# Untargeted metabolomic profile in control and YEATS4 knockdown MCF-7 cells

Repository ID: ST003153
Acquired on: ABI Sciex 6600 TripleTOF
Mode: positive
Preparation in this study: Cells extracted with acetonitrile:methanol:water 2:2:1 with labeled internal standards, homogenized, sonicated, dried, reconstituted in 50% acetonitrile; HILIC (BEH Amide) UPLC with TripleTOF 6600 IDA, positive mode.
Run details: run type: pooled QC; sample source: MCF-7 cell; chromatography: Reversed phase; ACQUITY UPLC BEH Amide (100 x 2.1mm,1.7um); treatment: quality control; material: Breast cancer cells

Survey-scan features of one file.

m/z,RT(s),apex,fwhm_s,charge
822.270,490,4.0e3,3,-
587.618,490,3.7e3,3,-
1027.081,490,2.7e3,4,2
822.462,490,2.6e3,5,-
328.707,490,2.1e3,3,-
744.436,490,1.9e3,4,-
192.039,490,1.7e3,4,-
368.157,490,1.6e3,7,-
706.115,491,1.1e4,3,-
706.258,491,1.0e4,3,-
823.633,491,1.0e4,3,-
705.968,491,8.7e3,3,-
706.400,491,8.4e3,4,-
823.467,491,7.2e3,3,3
618.098,491,6.9e3,3,-
617.849,491,6.1e3,3,2
823.964,491,6.0e3,4,-
988.154,491,5.7e3,4,-
822.063,491,5.6e3,4,-
987.952,491,4.5e3,4,-
988.563,491,4.0e3,3,-
706.540,491,3.9e3,3,-
684.886,491,3.7e3,3,-
705.829,491,3.1e3,3,-
824.300,491,2.9e3,3,-
821.662,491,2.1e3,3,-
987.758,491,1.9e3,4,-
587.762,491,1.8e3,4,-
735.246,491,1.5e3,5,-
994.152,492,1.5e4,4,-
831.789,492,1.2e4,4,2
993.149,492,1.0e4,4,-
621.092,492,8.8e3,5,1
621.849,492,6.2e3,5,-
617.979,492,5.7e3,6,-
621.972,492,5.6e3,3,-
998.349,492,4.8e3,5,-
857.449,492,3.8e3,3,-
735.103,492,3.3e3,3,-
1013.350,492,3.0e3,4,-
1013.141,492,2.9e3,2,-
844.288,492,2.6e3,4,3
844.789,492,2.4e3,3,-
1001.339,492,2.4e3,3,1
735.393,492,2.3e3,2,-
857.790,492,2.3e3,2,-
834.281,492,2.2e3,3,3
715.246,492,2.2e3,4,-
854.620,492,2.1e3,3,-
715.528,492,2.1e3,5,-
823.295,492,2.1e3,4,-
587.188,492,2.0e3,3,-
857.288,492,2.0e3,4,3
1027.328,492,2.0e3,5,-
715.678,492,1.9e3,5,-
1013.549,492,1.9e3,5,-
1001.140,492,1.7e3,4,1
1000.935,492,1.6e3,3,-
734.963,492,1.6e3,3,-
617.725,492,1.6e3,5,-
742.417,492,1.6e3,5,-
721.389,492,1.6e3,3,-
831.621,492,8.8e3,5,3
832.121,492,8.2e3,4,-
883.117,492,7.5e3,4,1
997.946,492,7.0e3,5,1
883.523,492,6.4e3,5,-
998.148,492,6.0e3,5,-
1103.900,492,5.4e3,4,2
887.518,492,3.8e3,3,-
715.384,492,3.2e3,5,-
998.545,492,3.0e3,4,-
832.456,492,2.9e3,4,-
739.931,492,2.4e3,4,-
1005.750,492,2.4e3,3,-
841.291,492,2.1e3,5,-
1103.398,492,2.0e3,3,-
1109.150,492,2.0e3,5,2
721.104,492,1.9e3,5,-
1109.901,492,1.8e3,3,-
631.230,492,1.8e3,4,-
1001.741,492,1.5e3,4,1
847.952,492,1.5e3,6,2
841.456,492,1.5e3,4,-
813.623,492,1.5e3,5,-
883.318,493,9.8e3,3,-
1054.385,493,6.6e3,3,1
736.102,493,6.4e3,4,3
736.270,493,6.2e3,5,-
887.718,493,5.5e3,4,-
1103.651,493,5.1e3,4,2
997.742,493,4.4e3,5,-
883.718,493,4.2e3,5,-
887.914,493,3.7e3,5,-
883.925,493,3.5e3,3,-
1032.403,493,3.4e3,4,1
1109.397,493,3.3e3,4,-
834.449,493,3.1e3,4,1
284.043,493,2.9e3,24,-
712.253,493,2.8e3,5,-
830.625,493,2.3e3,5,3
712.394,493,2.1e3,5,1
739.768,493,2.1e3,3,3
330.085,493,1.9e3,36,-
713.246,493,1.9e3,3,-
1001.564,493,1.7e3,4,-
996.746,493,1.6e3,4,-
631.085,493,1.5e3,4,-
697.530,493,1.5e3,5,-
796.054,493,1.5e3,3,-
176.128,494,1.3e4,78,-
189.141,494,6.1e3,9,-
205.161,494,4.3e3,4,-
663.706,494,2.9e3,4,-
735.929,494,2.9e3,3,3
796.252,494,1.8e3,3,-
663.545,494,1.6e3,3,3
660.941,494,1.6e3,4,-
660.804,494,1.5e3,5,-
681.097,494,1.5e3,4,-
358.199,495,1.3e4,8,1
129.106,495,2.6e3,11,-
401.162,495,1.7e3,4,-
188.145,496,1.6e3,6,-
128.074,498,3.1e3,59,-
279.697,498,1.7e3,13,-
1170.466,499,7.1e3,3,1
1175.422,499,4.0e3,3,1
570.577,499,1.6e3,4,2
1095.533,499,1.5e3,3,-
364.217,501,4.3e3,6,2
886.372,502,2.0e3,3,2
298.108,502,1.8e3,21,-
401.158,502,1.5e3,41,-
158.097,502,5.1e3,79,-
487.232,504,2.4e3,7,1
116.074,505,6.2e3,82,-
521.340,505,3.4e3,12,2
347.896,505,1.9e3,12,3
216.640,505,1.5e3,4,-
671.028,506,2.4e3,4,3
250.103,507,4.1e3,46,1
230.643,507,1.8e3,4,-
425.061,507,1.5e3,34,-
70.067,507,4.8e3,78,-
403.217,508,3.5e3,6,1
373.260,509,3.0e3,6,1
260.207,510,1.3e4,6,1
273.665,510,2.2e3,6,2
72.083,511,6.4e3,7,1
779.554,512,7.1e3,6,-
779.736,512,6.4e3,6,-
716.509,512,3.3e3,7,-
716.675,512,2.4e3,6,-
714.674,512,9.6e3,4,-
714.840,512,7.1e3,4,-
857.406,512,6.0e3,4,-
952.564,512,5.7e3,4,-
857.509,512,5.6e3,6,-
1071.633,512,5.3e3,4,-
952.450,512,4.9e3,5,-
1071.509,512,4.9e3,4,-
952.785,512,4.1e3,5,-
1071.385,512,3.9e3,4,2
952.898,512,3.4e3,4,-
859.704,512,3.4e3,5,-
781.550,512,3.2e3,5,-
952.340,512,3.2e3,4,3
859.807,512,3.0e3,5,-
1071.255,512,2.9e3,4,2
781.731,512,2.9e3,6,-
955.005,512,2.9e3,4,-
716.757,512,2.8e3,3,-
1074.379,512,2.7e3,4,-
955.229,512,2.4e3,5,-
1074.132,512,2.3e3,4,2
1074.257,512,2.2e3,5,2
955.340,512,2.2e3,4,-
1072.009,512,2.1e3,4,-
954.784,512,2.0e3,4,3
715.175,512,1.7e3,4,-
861.903,512,1.7e3,4,-
1072.134,512,1.5e3,4,-
715.008,513,4.2e3,4,-
659.778,513,4.1e3,4,-
954.896,513,3.2e3,7,-
659.932,513,2.9e3,7,-
1071.881,513,2.1e3,5,-
718.252,513,1.8e3,2,-
953.118,513,1.7e3,4,-
661.468,513,1.7e3,4,-
179.135,514,6.5e3,6,2
170.098,514,1.3e4,82,-
230.195,515,1.8e3,8,1
234.653,516,2.1e3,5,2
485.328,517,8.4e3,6,1
343.247,517,3.8e3,10,-
298.200,519,1.4e4,15,1
358.199,520,2.2e3,15,-
185.637,521,2.0e3,8,-
213.647,525,1.8e3,6,2
145.012,526,1.6e3,62,-
83.063,526,4.2e3,74,-
409.227,528,2.9e3,7,1
466.321,533,1.8e3,12,1
233.664,534,7.9e3,12,2
111.078,534,4.2e3,76,-
95.063,539,2.3e3,74,-
252.173,550,7.9e3,8,2
503.339,550,2.5e3,9,1
93.047,556,3.0e3,74,-
157.085,558,6.2e3,74,-
252.179,564,2.0e3,18,-
118.090,565,8.3e3,105,-
178.065,565,2.1e3,32,-
98.978,566,8.2e3,85,-
140.006,569,2.8e3,117,-
71.954,569,1.5e3,92,-
301.152,569,1.5e3,50,1
208.177,572,5.5e3,6,1
169.139,572,4.1e3,9,-
237.205,572,3.4e3,7,-
708.542,572,2.9e3,5,1
663.481,572,2.7e3,5,1
680.510,572,1.9e3,5,1
537.417,572,1.8e3,5,1
532.461,572,1.6e3,5,1
560.494,573,1.6e3,5,1
353.949,575,2.0e3,48,1
647.486,575,1.6e3,7,1
130.054,589,2.8e3,31,1
239.098,614,1.7e3,37,-
124.062,654,1.5e3,26,-
124.090,659,1.5e3,2,-
124.090,672,2.1e3,2,-
